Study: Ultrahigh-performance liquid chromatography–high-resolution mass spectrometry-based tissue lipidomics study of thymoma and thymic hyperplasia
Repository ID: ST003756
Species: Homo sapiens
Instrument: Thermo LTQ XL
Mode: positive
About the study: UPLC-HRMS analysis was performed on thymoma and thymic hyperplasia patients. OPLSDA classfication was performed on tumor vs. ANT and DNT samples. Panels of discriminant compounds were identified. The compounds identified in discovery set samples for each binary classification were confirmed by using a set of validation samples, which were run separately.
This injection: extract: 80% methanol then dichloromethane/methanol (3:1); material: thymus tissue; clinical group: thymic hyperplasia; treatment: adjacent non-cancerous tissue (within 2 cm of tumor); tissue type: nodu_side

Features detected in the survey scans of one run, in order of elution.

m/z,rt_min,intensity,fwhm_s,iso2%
120.078,1.01,1.7e4,6,-
446.419,1.01,1.5e4,4,-
718.462,1.01,1.5e4,6,-
730.461,1.01,1.4e4,5,-
636.421,1.02,7.9e4,5,-
312.362,1.02,7.7e4,5,-
336.310,1.02,5.7e4,5,-
409.341,1.02,5.4e4,5,-
369.310,1.02,4.0e4,6,-
662.436,1.02,3.3e4,6,-
482.402,1.02,3.1e4,5,-
128.070,1.02,2.6e4,7,-
322.273,1.02,1.9e4,6,-
383.325,1.02,1.8e4,6,-
374.277,1.02,1.7e4,5,-
254.247,1.02,1.7e4,6,-
485.357,1.02,1.7e4,5,-
508.434,1.02,1.4e4,5,-
284.294,1.02,1.1e4,5,-
518.263,1.02,8.7e3,6,-
480.289,1.04,6.0e4,3,-
438.377,1.04,3.5e4,5,-
430.272,1.04,3.2e4,5,-
985.622,1.04,2.3e4,5,-
480.353,1.04,2.0e4,5,-
328.320,1.04,1.8e4,4,-
480.254,1.04,1.3e4,5,-
533.501,1.04,1.1e4,4,-
423.319,1.04,1.1e4,5,-
274.279,1.04,1.0e4,12,-
456.289,1.04,9.5e3,7,-
399.320,1.04,8.2e3,5,-
672.420,1.04,7.6e3,6,-
488.391,1.04,7.5e3,7,-
360.346,1.05,5.6e4,5,-
112.086,1.05,5.4e4,29,-
292.284,1.05,3.5e4,5,-
394.351,1.05,2.6e4,6,-
384.346,1.05,1.9e4,38,-
305.247,1.05,1.6e4,6,-
716.395,1.05,1.4e4,7,-
443.332,1.05,1.3e4,5,-
462.289,1.05,9.2e3,4,-
760.575,1.05,8.8e3,5,-
275.258,1.05,8.5e3,4,-
250.955,1.05,7.8e3,20,-
510.353,1.07,9.1e4,8,-
302.245,1.07,7.4e4,5,-
468.307,1.07,1.8e4,9,-
354.335,1.07,1.6e4,9,-
581.499,1.07,8.0e3,4,-
601.333,1.08,5.9e4,6,-
618.359,1.08,5.3e4,6,-
518.367,1.08,3.7e4,5,-
293.258,1.08,2.6e4,5,-
583.321,1.08,2.4e4,7,-
554.173,1.08,2.3e4,5,-
196.811,1.08,1.9e4,6,-
716.548,1.08,1.5e4,6,-
307.226,1.08,1.3e4,6,-
756.030,1.08,9.5e3,6,-
105.042,1.08,7.7e3,5,-
314.341,1.10,9.0e4,5,-
676.453,1.10,7.2e4,7,-
824.561,1.10,3.8e4,7,-
426.342,1.10,3.2e4,7,-
369.383,1.10,2.7e4,6,-
350.325,1.10,2.3e4,7,-
325.321,1.10,2.2e4,7,-
382.439,1.10,1.7e4,5,-
733.516,1.10,1.5e4,4,-
292.263,1.10,1.2e4,7,-
388.392,1.10,1.1e4,8,-
448.324,1.10,9.6e3,6,-
546.397,1.10,8.6e3,6,-
371.362,1.10,8.4e3,7,-
508.375,1.12,9.0e4,6,-
428.372,1.12,8.7e4,5,-
438.297,1.12,6.7e4,5,-
678.431,1.12,2.6e4,8,-
628.497,1.12,2.3e4,6,-
167.012,1.12,2.2e4,9,-
672.522,1.12,1.8e4,6,-
464.312,1.12,1.8e4,7,-
689.491,1.12,1.5e4,5,-
478.305,1.12,1.0e4,12,-
847.549,1.12,8.9e3,13,-
844.529,1.12,7.8e3,16,-
372.231,1.13,9.1e4,5,-
350.277,1.13,2.3e4,5,-
822.546,1.13,1.4e4,7,-
504.366,1.13,1.4e4,5,-
711.502,1.13,1.4e4,5,-
676.415,1.13,1.2e4,8,-
600.400,1.13,1.1e4,8,-
652.379,1.13,1.1e4,8,-
848.560,1.13,1.1e4,9,-
457.373,1.13,1.1e4,5,-
860.524,1.13,9.9e3,13,-
694.426,1.13,9.6e3,7,-
274.266,1.13,9.3e3,21,-
750.487,1.13,7.4e3,7,-
806.552,1.15,8.3e4,7,-
270.315,1.15,7.7e4,6,-
638.400,1.15,4.0e4,5,-
834.582,1.15,3.6e4,6,9
584.471,1.15,2.3e4,6,-
145.169,1.15,2.2e4,11,-
115.122,1.15,2.1e4,8,-
477.345,1.15,1.8e4,5,-
667.477,1.15,1.8e4,5,-
832.565,1.15,1.6e4,7,-
373.352,1.15,1.6e4,4,-
313.284,1.15,1.5e4,7,-
436.340,1.15,1.3e4,7,-
645.464,1.15,1.1e4,6,-
532.397,1.15,1.1e4,4,-
820.531,1.15,9.8e3,6,-
862.541,1.15,9.6e3,14,-
637.415,1.15,8.4e3,7,-
876.583,1.15,8.3e3,8,-
177.033,1.16,6.8e4,11,-
113.107,1.16,3.6e4,9,-
540.445,1.16,2.7e4,7,-
623.450,1.16,1.9e4,5,-
274.268,1.16,1.8e4,17,-
116.143,1.16,1.5e4,6,-
274.281,1.16,1.5e4,15,-
729.595,1.16,1.5e4,5,-
846.546,1.16,1.4e4,9,-
341.315,1.16,1.0e4,8,-
336.310,1.16,9.9e3,5,-
100.111,1.16,9.3e3,9,-
702.467,1.16,9.2e3,7,-
502.279,1.16,8.4e3,15,-
440.311,1.16,8.2e3,6,-
392.266,1.18,3.0e4,8,-
516.366,1.18,2.4e4,4,-
734.494,1.18,2.0e4,7,-
535.517,1.18,1.7e4,4,-
601.437,1.18,1.6e4,4,-
372.346,1.18,1.5e4,6,-
384.361,1.18,9.5e3,9,-
393.205,1.20,8.5e4,5,-
496.418,1.20,1.7e4,9,-
502.387,1.20,1.3e4,5,-
384.252,1.20,1.2e4,5,-
422.346,1.20,8.6e3,6,-
579.424,1.20,8.5e3,6,-
622.406,1.21,9.7e4,8,6
318.300,1.21,5.1e4,14,-
474.356,1.21,4.8e4,6,-
488.335,1.21,4.1e4,4,-
804.536,1.21,3.8e4,12,-
273.290,1.21,2.7e4,6,-
561.533,1.21,2.5e4,9,-
493.291,1.21,1.5e4,5,-
339.336,1.21,1.4e4,9,-
278.245,1.21,1.3e4,5,-
397.236,1.21,1.3e4,6,-
367.226,1.21,1.2e4,6,-
596.353,1.21,8.2e3,8,-
230.248,1.23,5.9e4,7,-
423.430,1.23,5.1e4,7,-
425.372,1.23,3.9e4,7,-
328.320,1.23,2.7e4,6,-
437.191,1.23,1.8e4,12,-
504.297,1.23,1.2e4,14,-
1025.652,1.23,1.1e4,7,-
274.283,1.23,1.1e4,7,-
680.410,1.23,9.4e3,7,-
448.184,1.23,8.3e3,5,-
447.346,1.23,8.0e3,8,-
133.096,1.23,7.7e3,21,-
550.385,1.24,3.9e4,9,-
732.477,1.24,3.4e4,10,-
282.271,1.24,3.2e4,10,-
1047.731,1.24,2.0e4,6,-
648.421,1.24,1.6e4,8,-
452.393,1.24,1.5e4,10,-
636.456,1.24,1.3e4,8,-
1001.652,1.24,1.1e4,7,-
459.356,1.24,8.3e3,7,-
794.778,1.24,7.9e3,9,-
664.415,1.26,2.7e4,7,-
805.538,1.26,1.5e4,13,-
128.070,1.26,1.4e4,7,-
506.355,1.26,9.1e3,5,-
444.361,1.26,9.0e3,12,-
651.523,1.26,8.8e3,6,-
327.336,1.27,3.9e4,14,-
623.527,1.27,3.8e4,6,-
694.462,1.27,3.6e4,6,-
665.575,1.27,2.8e4,7,-
411.356,1.27,2.1e4,7,-
786.524,1.27,2.0e4,15,-
674.436,1.27,1.2e4,8,-
647.501,1.27,1.1e4,9,-
679.518,1.27,9.9e3,5,-
662.473,1.27,9.2e3,8,-
527.377,1.27,8.5e3,7,-
1008.737,1.27,8.4e3,6,-
428.408,1.27,8.3e3,6,-
429.316,1.27,7.6e3,8,-
996.763,1.27,7.5e3,7,-
147.112,1.29,3.5e4,19,-
320.234,1.29,3.5e4,7,-
580.358,1.29,2.3e4,9,-
437.372,1.29,2.1e4,6,-
196.810,1.29,2.0e4,7,-
788.540,1.29,1.9e4,10,-
458.304,1.29,1.9e4,17,-
148.060,1.29,1.9e4,28,-
408.367,1.29,1.5e4,9,-
1005.684,1.29,1.2e4,7,-
453.165,1.29,9.8e3,12,-
964.710,1.29,9.7e3,6,-
310.310,1.29,9.3e3,9,-
746.493,1.29,9.2e3,7,-
391.306,1.29,8.1e3,6,-
472.355,1.29,7.7e3,13,-
105.042,1.30,8.3e4,9,-
917.783,1.30,5.5e4,7,-
802.519,1.30,2.0e4,12,-
830.551,1.30,1.8e4,10,-
366.230,1.30,1.6e4,12,-
282.290,1.30,1.4e4,10,-
564.572,1.30,1.3e4,8,-
228.196,1.30,1.3e4,11,-
397.340,1.30,1.2e4,7,-
693.477,1.30,1.1e4,6,-
838.540,1.30,9.8e3,11,-
398.361,1.30,9.1e3,6,-
863.792,1.30,8.6e3,4,-
534.353,1.32,6.8e4,9,-
664.452,1.32,4.7e4,7,-
282.286,1.32,4.1e4,9,-
353.265,1.32,2.8e4,6,-
688.452,1.32,2.3e4,6,-
691.526,1.32,2.2e4,6,-
634.535,1.32,1.9e4,4,-
682.517,1.32,1.6e4,7,-
408.307,1.32,1.4e4,6,-
963.636,1.32,1.3e4,4,-
318.239,1.32,8.7e3,11,-
413.322,1.32,8.4e3,9,-
920.684,1.32,8.1e3,7,-
282.255,1.32,7.8e3,9,-
959.607,1.32,7.4e3,7,-
344.261,1.34,6.7e4,6,-
828.535,1.34,2.2e4,12,-
244.190,1.34,1.4e4,7,-
983.606,1.34,1.1e4,6,-
1198.023,1.34,1.1e4,7,-
348.310,1.34,1.1e4,6,-
812.540,1.34,1.0e4,18,-
364.341,1.34,9.2e3,8,-
686.571,1.34,9.0e3,5,-
401.246,1.34,8.9e3,8,-
464.310,1.34,8.2e3,7,-
282.302,1.34,8.0e3,9,-
348.286,1.34,8.0e3,8,-
622.369,1.34,7.8e3,7,-
302.305,1.35,6.2e4,16,-
294.279,1.35,3.1e4,9,-
563.578,1.35,2.1e4,9,-
296.294,1.35,1.8e4,10,-
282.269,1.35,1.7e4,9,-
608.389,1.35,1.6e4,8,-
326.305,1.35,1.2e4,9,-
876.658,1.35,1.1e4,7,-
589.564,1.35,9.9e3,11,-
426.311,1.37,1.6e4,6,-
546.435,1.37,1.1e4,7,-
196.814,1.38,1.4e4,3,-
308.294,1.38,1.3e4,8,-
832.633,1.40,1.5e4,6,-
488.371,1.40,1.2e4,7,-
690.468,1.40,9.7e3,8,-
836.084,1.40,8.5e3,6,-
857.594,1.40,7.7e3,9,-
826.533,1.42,1.2e4,17,-
787.528,1.42,7.6e3,15,-
788.606,1.43,1.6e4,7,-
813.569,1.43,1.1e4,7,-
295.274,1.43,1.1e4,5,-
316.308,1.43,9.6e3,7,-
130.158,1.45,7.2e4,25,-
460.268,1.45,5.9e4,14,-
628.193,1.45,2.4e4,6,21
904.550,1.45,2.2e4,15,-
792.059,1.45,1.4e4,6,-
558.435,1.47,1.6e4,7,-
321.289,1.47,1.6e4,6,-
744.580,1.47,1.5e4,7,-
510.390,1.48,4.3e4,7,-
426.465,1.48,3.1e4,6,-
769.544,1.48,1.6e4,7,-
905.552,1.50,1.1e4,15,-
196.808,1.50,8.4e3,7,-
747.531,1.52,2.8e4,7,-
162.112,1.52,2.0e4,18,-
700.554,1.52,1.6e4,6,-
704.483,1.52,1.0e4,10,-
341.315,1.52,9.8e3,18,-
410.470,1.52,9.1e3,5,-
357.335,1.52,8.9e3,4,-
725.518,1.53,3.5e4,6,-
852.593,1.53,2.2e4,9,17
123.055,1.55,4.3e4,141,-
141.113,1.55,1.2e4,15,-
874.577,1.55,9.3e3,20,-
824.517,1.57,1.6e4,8,-
656.528,1.57,1.5e4,7,-
636.421,1.57,8.7e3,11,-
703.506,1.59,3.8e4,7,-
401.384,1.59,2.2e4,6,-
902.533,1.59,1.1e4,12,-
113.107,1.60,5.6e4,32,-
834.583,1.60,3.5e4,11,-
436.341,1.60,2.8e4,19,-
427.399,1.60,2.7e4,6,33
125.986,1.60,1.1e4,81,-
468.342,1.60,7.8e3,7,-
404.323,1.60,7.6e3,6,-
806.552,1.62,7.2e4,14,8
681.493,1.62,4.9e4,6,-
612.502,1.62,1.4e4,6,-
858.581,1.62,7.4e3,23,-
486.356,1.64,8.5e3,6,-
143.154,1.64,7.6e3,21,-
324.216,1.66,8.8e3,16,-
174.160,1.68,6.1e4,44,-
659.480,1.68,5.9e4,8,-
250.956,1.68,3.5e4,20,-
116.143,1.68,2.4e4,23,-
103.122,1.68,1.2e4,23,-
596.408,1.68,1.0e4,6,-
637.467,1.69,7.0e4,5,-
568.476,1.69,1.2e4,6,-
167.012,1.71,4.2e4,121,-
470.361,1.71,4.1e4,5,-
186.043,1.71,3.8e4,93,-
172.133,1.71,1.4e4,133,-
500.465,1.71,1.2e4,9,-
615.453,1.73,4.0e4,7,-
565.565,1.73,3.2e4,6,-
441.334,1.73,7.5e3,6,-
355.331,1.75,5.3e4,6,-
425.304,1.75,4.1e4,7,-
447.325,1.75,1.0e4,8,-
850.614,1.77,2.0e4,18,20
284.288,1.77,1.0e4,6,-
593.441,1.78,2.8e4,9,-
510.353,1.78,9.6e3,8,-
524.450,1.78,9.0e3,6,-
460.320,1.78,8.5e3,10,-
301.321,1.80,7.1e4,6,-
536.369,1.80,5.0e4,6,-
816.572,1.80,2.8e4,14,7
306.276,1.80,1.5e4,6,-
196.810,1.80,1.0e4,19,-
381.346,1.80,9.7e3,7,-
615.578,1.80,9.1e3,6,-
1168.847,1.80,9.0e3,8,-
653.574,1.80,7.9e3,6,-
332.292,1.82,6.5e4,5,-
832.567,1.82,2.1e4,31,-
591.581,1.82,2.0e4,11,40
641.593,1.82,1.5e4,6,-
552.400,1.82,1.4e4,7,-
196.811,1.82,8.6e3,6,-
283.274,1.83,2.4e4,5,-
486.335,1.83,1.4e4,13,-
1124.821,1.83,1.1e4,7,20
355.367,1.85,4.1e4,9,-
571.427,1.85,2.9e4,7,-
310.304,1.85,1.4e4,5,-
310.317,1.85,1.0e4,8,-
619.595,1.85,9.3e3,4,-
798.561,1.87,1.4e4,27,-
848.597,1.87,1.1e4,11,-
309.290,1.87,9.0e3,5,-
196.807,1.87,7.9e3,5,-
436.341,1.90,7.0e4,8,-
549.414,1.90,3.4e4,6,-
562.385,1.90,1.1e4,10,-
1080.794,1.90,1.1e4,8,25
1036.768,1.96,1.4e4,9,22
336.325,1.96,9.0e3,7,-
527.401,1.97,2.6e4,7,-
367.335,1.97,1.8e4,6,-
510.354,1.97,7.8e3,9,-
738.579,1.99,8.2e3,6,-
196.808,1.99,8.1e3,16,-
429.278,2.01,5.1e4,9,-
814.557,2.01,4.3e4,12,7
742.634,2.01,3.7e4,6,9
376.341,2.01,1.9e4,9,-
763.562,2.01,9.4e3,5,-
